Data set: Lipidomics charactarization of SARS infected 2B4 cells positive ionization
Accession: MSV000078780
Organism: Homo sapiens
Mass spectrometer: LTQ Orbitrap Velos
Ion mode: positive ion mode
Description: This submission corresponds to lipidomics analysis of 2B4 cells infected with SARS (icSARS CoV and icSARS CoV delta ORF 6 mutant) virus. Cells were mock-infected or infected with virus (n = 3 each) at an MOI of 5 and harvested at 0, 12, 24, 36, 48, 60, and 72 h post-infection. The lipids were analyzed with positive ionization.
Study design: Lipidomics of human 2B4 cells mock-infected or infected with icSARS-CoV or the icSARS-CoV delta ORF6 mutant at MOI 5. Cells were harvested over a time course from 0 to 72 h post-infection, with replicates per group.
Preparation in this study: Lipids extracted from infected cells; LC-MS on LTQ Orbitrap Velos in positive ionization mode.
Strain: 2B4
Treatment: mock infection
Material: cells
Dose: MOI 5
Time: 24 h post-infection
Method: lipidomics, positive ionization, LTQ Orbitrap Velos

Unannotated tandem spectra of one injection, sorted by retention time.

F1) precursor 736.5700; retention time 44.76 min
++ [5-25%]	186.0761
+++ [25-60%]	185.0755
++++ [>60%]	184.0720

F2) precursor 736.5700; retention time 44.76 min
+ [<5%]	378.2664
++ [5-25%]	186.0562
+++ [25-60%]	185.0186
++++ [>60%]	184.0437

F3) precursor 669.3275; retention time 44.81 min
+ [<5%]	650.9700
++ [5-25%]	277.2711
+++ [25-60%]	339.9879
++++ [>60%]	295.2712 652.2665

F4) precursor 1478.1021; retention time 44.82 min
+ [<5%]	716.6833 746.7286 762.6732
++ [5-25%]	692.5988 717.5724 732.6952 734.6651 744.6652 761.5634 774.6538 786.6752 943.7640 1419.1514
++++ [>60%]	718.6183 760.6095

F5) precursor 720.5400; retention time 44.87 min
+ [<5%]	580.2577
++ [5-25%]	184.0320 577.5818 578.6144
++++ [>60%]	579.5513

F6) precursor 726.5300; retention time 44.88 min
+ [<5%]	667.4903
++ [5-25%]	337.2486 361.2482 362.2575 366.2378 388.2525
+++ [25-60%]	363.2620 365.2398 708.5466
++++ [>60%]	364.2391 390.2525 585.5312

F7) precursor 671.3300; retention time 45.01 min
++ [5-25%]	340.0692 341.0612 342.0305 653.4898
+++ [25-60%]	295.3134 296.2660 297.2920
++++ [>60%]	654.3264

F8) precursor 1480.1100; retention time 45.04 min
++ [5-25%]	706.7251 733.6458 735.6088 744.6665 745.7280 775.6212 776.7236 787.7729 943.8174 944.7312 1421.1781
+++ [25-60%]	718.6449 719.6227 732.6614 734.6107 746.6647 748.5859 761.7001 762.7283 774.6851
++++ [>60%]	720.6456 760.6534

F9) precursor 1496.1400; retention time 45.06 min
+ [<5%]	733.9886 750.6593 774.7534 918.8424 945.7903
++ [5-25%]	748.6804 749.7310 775.7387 776.7041 919.6855 944.8071 1437.2638
+++ [25-60%]	734.6722 736.6720 760.6219 762.6343
++++ [>60%]	735.6123 761.6141

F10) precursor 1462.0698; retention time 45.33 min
++ [5-25%]	704.5295 705.7359 706.7698 742.6154 761.5731 884.6580 942.0468 942.7769 943.7260 944.8496
+++ [25-60%]	702.4991 718.6658 730.6236 732.5345 756.6907 758.7103 759.6702 770.6737 885.6702
++++ [>60%]	577.5402 603.5826 744.6147

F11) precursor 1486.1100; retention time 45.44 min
++ [5-25%]	627.6484 691.7214 706.7411 716.7861 719.6340 720.4818 732.7050 736.9283 742.7568 744.5936 756.7715 767.6311 769.9187 770.7094 782.6675 793.6194 892.8317 1427.1884
+++ [25-60%]	692.7093 718.6283 794.6160
++++ [>60%]	768.6975

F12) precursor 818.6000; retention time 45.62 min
++ [5-25%]	550.3414 758.5620 759.5623
+++ [25-60%]	633.6220 677.5895
++++ [>60%]	184.0061
